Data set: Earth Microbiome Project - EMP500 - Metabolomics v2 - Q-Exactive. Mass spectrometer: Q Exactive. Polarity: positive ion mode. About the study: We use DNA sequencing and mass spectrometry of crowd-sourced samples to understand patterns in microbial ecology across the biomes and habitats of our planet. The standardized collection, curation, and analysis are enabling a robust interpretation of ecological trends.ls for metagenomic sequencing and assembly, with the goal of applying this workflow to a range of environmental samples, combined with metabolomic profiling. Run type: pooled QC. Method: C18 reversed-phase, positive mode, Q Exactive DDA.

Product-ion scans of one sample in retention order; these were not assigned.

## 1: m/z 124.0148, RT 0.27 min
124.0148 999
122.0192 186
97.0076 183
101.0252 78
78.9974 29
83.0607 20
99.0032 18
100.0240 18
64.0909 15
55.9347 13

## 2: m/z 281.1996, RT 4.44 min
281.1995 999
236.1431 326
235.1390 166
92.0576 153
118.0730 126
106.0730 125
91.0541 105
119.0764 101
82.9450 101
113.0999 66
193.0921 65
97.1322 59
260.8130 57
208.2535 56
60.9342 53

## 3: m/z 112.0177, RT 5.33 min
70.9420 999
88.9524 636
89.0019 494
98.0073 232
106.9628 204
100.0115 27
88.0042 26
108.0262 23

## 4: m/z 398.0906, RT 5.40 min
398.0910 999
316.0856 576
334.0964 196
370.0603 134
298.0763 115
328.0860 68
346.0998 51
360.0764 44
73.8944 41
272.1946 41
225.2414 39
137.8897 39
126.9183 34

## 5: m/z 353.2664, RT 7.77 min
353.2661 999
90.9766 146
80.9480 117
77.9286 37
154.9945 37

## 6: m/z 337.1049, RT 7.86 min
337.1047 999
64.9778 967
200.9521 150
294.1309 61
86.9259 50
72.9659 47

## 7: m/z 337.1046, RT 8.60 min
64.9778 999
337.1042 647
200.9531 118
265.7435 60
135.9490 56
196.0305 52
52.0335 45

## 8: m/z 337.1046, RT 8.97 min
64.9778 999
337.1035 887
200.9518 167
142.0001 68

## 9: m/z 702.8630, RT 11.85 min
226.9514 999
90.9767 585
158.9640 555
362.9254 138
294.9397 43
430.9125 27
674.5207 27
578.3356 25
556.6694 25
639.7576 24
546.9814 23

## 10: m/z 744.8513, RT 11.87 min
200.9523 999
64.9778 490
336.9273 314
158.9649 55
378.6547 52
607.4781 46
597.7841 45
505.1061 42
238.7896 40
101.8668 39
133.0910 39
116.9263 37
90.9764 36
119.8639 35
201.9438 35
62.0215 34

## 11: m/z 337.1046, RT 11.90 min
64.9777 999
337.1044 290
200.9520 130

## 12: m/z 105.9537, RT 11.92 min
97.0076 999
64.9276 614
78.9972 152
99.0032 75
60.9868 43

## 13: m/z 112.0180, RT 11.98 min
70.9421 999
89.0020 871
88.9524 660
98.0073 434
106.9629 198
88.0043 55
97.0095 26

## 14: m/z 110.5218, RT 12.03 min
87.0041 999
77.9989 172
88.0042 166
97.0095 60
96.0092 49
90.9476 47
72.9373 46
108.9582 24

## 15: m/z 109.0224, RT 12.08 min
67.9352 999
86.0064 447
77.0013 51
85.9455 51
95.0117 40
103.9559 39
68.9430 35
72.9374 33
90.9477 31
51.9405 22

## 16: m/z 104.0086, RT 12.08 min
97.0076 999
62.9294 513
78.9972 134
99.0032 65
60.9869 39

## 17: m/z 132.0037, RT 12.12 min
72.9374 999
113.9637 635
90.9477 626
122.0192 343
88.0043 289
108.9583 215
62.9294 195
97.0095 183
99.0033 172
121.9662 161
90.9033 129
89.0020 126
98.0072 63
115.9640 57
73.0286 35
